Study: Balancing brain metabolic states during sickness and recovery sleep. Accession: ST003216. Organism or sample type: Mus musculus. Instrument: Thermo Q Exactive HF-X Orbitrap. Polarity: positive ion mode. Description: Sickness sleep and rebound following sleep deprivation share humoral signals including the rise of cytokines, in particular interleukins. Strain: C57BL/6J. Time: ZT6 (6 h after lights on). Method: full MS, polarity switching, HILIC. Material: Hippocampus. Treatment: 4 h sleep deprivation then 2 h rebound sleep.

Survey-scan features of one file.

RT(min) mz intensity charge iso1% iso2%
9.04 85.041 8.4e5 - - -
9.04 171.138 4.9e5 - - -
9.06 130.052 6.2e6 - - -
9.06 147.085 3.4e6 - - -
9.06 125.071 2.0e6 - - -
9.06 169.058 1.7e6 - - -
9.06 358.164 1.5e6 - - -
9.06 85.051 6.3e5 - - -
9.06 124.058 4.9e5 - - -
9.08 147.082 5.6e6 - - -
9.08 330.072 4.1e6 - - -
9.08 147.060 3.4e6 - - -
9.08 85.028 2.5e6 - - -
9.08 130.044 1.8e6 - - -
9.08 104.079 1.7e6 - - -
9.08 148.054 1.6e6 - - -
9.08 172.060 1.2e6 - - -
9.08 107.060 6.9e5 - - -
9.09 360.149 2.7e6 - - -
9.09 131.034 1.9e6 - - -
9.09 425.044 1.4e6 - - -
9.09 105.067 1.4e6 - - -
9.09 148.586 1.1e6 - - -
9.09 304.287 4.1e5 - - -
9.11 365.105 1.5e6 - - -
9.11 148.093 1.3e6 - - -
9.11 148.068 1.3e6 - - -
9.11 86.066 7.8e5 - - -
9.11 293.134 6.0e5 - - -
9.13 148.064 6.5e6 - - -
9.13 154.074 4.9e6 - - -
9.13 213.098 4.3e6 - - -
9.13 490.176 2.8e6 - - -
9.13 295.113 2.1e6 - - -
9.13 148.051 1.7e6 - - -
9.13 367.149 1.7e6 - - -
9.13 148.069 1.0e6 - - -
9.13 127.039 8.2e5 - - -
9.15 80.049 5.0e6 - - -
9.15 148.065 4.6e6 - - -
9.15 351.033 8.6e5 - - -
9.17 148.076 4.1e6 - - -
9.17 105.068 3.5e6 - - -
9.17 82.065 2.9e6 - - -
9.17 251.124 1.2e6 - - -
9.17 170.042 1.1e6 - - -
9.17 103.762 7.7e5 - - -
9.17 104.380 7.3e5 - - -
9.19 207.134 1.7e6 - - -
9.19 123.117 5.2e5 - - -
9.19 212.070 4.5e5 - - -
9.21 184.068 5.0e6 - - -
9.21 184.066 2.9e6 - - -
9.21 315.158 2.8e6 - - -
9.21 128.071 2.3e6 - - -
9.21 206.055 2.3e6 - - -
9.21 68.050 2.3e6 - - -
9.21 184.081 2.0e6 - - -
9.21 184.063 1.1e6 - - -
9.21 768.121 1.0e6 - - -
9.21 491.156 8.8e5 - - -
9.21 389.121 8.2e5 - - -
9.21 446.186 6.8e5 - - -
9.21 87.057 6.2e5 - - -
9.21 212.120 4.5e5 - - -
9.22 90.055 6.1e6 - - -
9.22 326.022 3.4e6 - - -
9.22 427.106 1.1e6 - - -
9.22 86.062 7.5e5 - - -
9.22 491.077 7.1e5 - - -
9.22 156.042 6.3e5 - - -
9.22 222.029 5.1e5 - - -
9.24 184.801 7.8e5 - - -
9.24 146.132 4.6e5 - - -
9.26 185.070 3.6e6 - - -
9.26 86.096 3.1e6 - - -
9.26 395.161 1.4e6 - - -
9.26 245.113 9.3e5 - - -
9.28 159.157 4.5e6 - - -
9.28 279.118 3.5e6 - - -
9.28 74.024 2.7e6 - - -
9.30 423.074 1.7e6 - - -
9.30 134.056 1.6e6 - - -
9.30 184.060 1.6e6 - - -
9.30 184.028 1.0e6 - - -
9.30 104.107 9.6e5 - - -
9.32 144.066 5.1e6 - - -
9.32 399.129 3.3e6 - - -
9.32 455.064 1.9e6 - - -
9.32 184.059 1.8e6 - - -
9.32 160.049 1.6e6 - - -
9.32 184.087 1.5e6 - - -
9.32 345.105 9.3e5 - - -
9.32 184.118 8.9e5 - - -
9.32 263.054 7.4e5 - - -
9.32 355.284 4.7e5 - - -
9.34 98.024 4.5e6 - - -
9.34 134.032 3.1e6 - - -
9.34 351.103 2.9e6 - - -
9.34 138.058 1.8e6 - - -
9.34 646.174 1.6e6 - - -
9.34 193.082 1.5e6 - - -
9.34 158.041 1.3e6 - - -
9.34 98.060 1.2e6 - - -
9.34 373.085 1.1e6 - - -
9.34 157.061 1.1e6 - - -
9.34 175.071 1.0e6 - - -
9.34 134.052 8.3e5 - - -
9.34 359.121 7.4e5 - - -
9.34 99.008 6.8e5 - - -
9.34 285.105 4.7e5 - - -
9.35 180.069 5.8e6 - - -
9.35 177.053 3.2e6 - - -
9.35 198.052 3.2e6 - - -
9.35 83.060 3.1e6 - - -
9.35 439.104 1.3e6 - - -
9.35 158.029 1.3e6 - - -
9.35 158.061 1.1e6 - - -
9.35 111.055 7.0e5 - - -
9.35 453.100 5.5e5 - - -
9.35 111.080 3.6e5 - - -
9.37 251.087 4.8e6 - - -
9.37 171.113 4.7e6 1 9 -
9.37 176.059 4.0e6 - - -
9.37 70.029 3.3e6 - - -
9.37 238.045 3.1e6 - - -
9.37 176.048 1.8e6 - - -
9.37 320.036 1.2e6 - - -
9.37 162.058 7.8e5 - - -
9.37 242.059 7.6e5 - - -
9.37 323.108 6.8e5 - - -
9.37 74.060 6.8e5 - - -
9.37 327.253 5.6e5 - - -
9.37 181.108 5.4e5 - - -
9.37 176.737 4.9e5 - - -
9.37 314.103 4.8e5 - - -
9.37 230.991 4.5e5 - - -
9.37 429.088 4.4e5 - - -
9.37 107.047 3.5e5 - - -
9.37 132.054 3.5e5 - - -
9.39 176.074 5.7e6 1 8 -
9.39 139.055 5.6e6 - - -
9.39 110.057 5.4e6 - - -
9.39 176.050 3.3e6 - - -
9.39 176.063 1.9e6 - - -
9.39 210.087 1.7e6 - - -
9.39 158.049 1.4e6 - - -
9.39 79.043 7.6e5 - - -
9.39 405.020 7.0e5 - - -
9.39 158.040 5.7e5 - - -
9.39 213.094 4.9e5 - - -
9.39 202.180 4.4e5 - - -
9.39 133.595 4.2e5 - - -
9.41 110.071 5.0e6 - - -
9.41 214.011 1.7e6 - - -
9.41 176.064 1.4e6 - - -
9.41 134.049 1.3e6 - - -
9.41 168.044 1.2e6 - - -
9.41 134.038 8.6e5 - - -
9.41 252.108 8.2e5 - - -
9.41 323.002 7.0e5 - - -
9.41 247.166 6.1e5 - - -
9.41 199.041 5.9e5 - - -
9.41 119.090 5.5e5 - - -
9.41 183.349 3.6e5 - - -
9.43 150.076 8.3e5 - - -
9.43 228.111 5.4e5 - - -
9.43 177.062 5.1e5 - - -
9.43 263.050 4.9e5 - - -
9.43 148.097 3.9e5 - - -
9.43 212.119 3.8e5 - - -
9.43 198.087 3.8e5 - - -
9.43 218.110 3.7e5 - - -
9.43 517.429 3.1e5 - - -
9.45 114.061 4.2e5 - - -
9.45 476.161 3.6e5 - - -
9.45 310.008 3.6e5 - - -
9.45 304.248 3.2e5 - - -
9.47 306.058 2.8e6 - - -
9.47 210.134 8.6e5 - - -
9.47 325.106 8.2e5 - - -
9.47 265.177 6.4e5 - - -
9.47 166.097 6.4e5 - - -
9.47 340.028 4.4e5 - - -
9.47 133.074 3.8e5 - - -
9.47 168.123 3.1e5 - - -
9.47 233.059 3.1e5 - - -
9.47 225.131 3.0e5 - - -
9.48 76.039 3.7e6 - - -
9.48 122.081 3.0e6 - - -
9.48 384.115 2.6e6 1 18 -
9.48 184.069 1.9e6 - - -
9.48 195.003 1.6e6 - - -
9.48 164.092 1.6e6 - - -
9.48 164.085 7.5e5 - - -
9.48 330.073 5.1e5 - - -
9.48 212.070 5.0e5 - - -
9.48 179.048 3.5e5 - - -
9.50 249.063 1.4e6 - - -
9.50 184.094 1.4e6 - - -
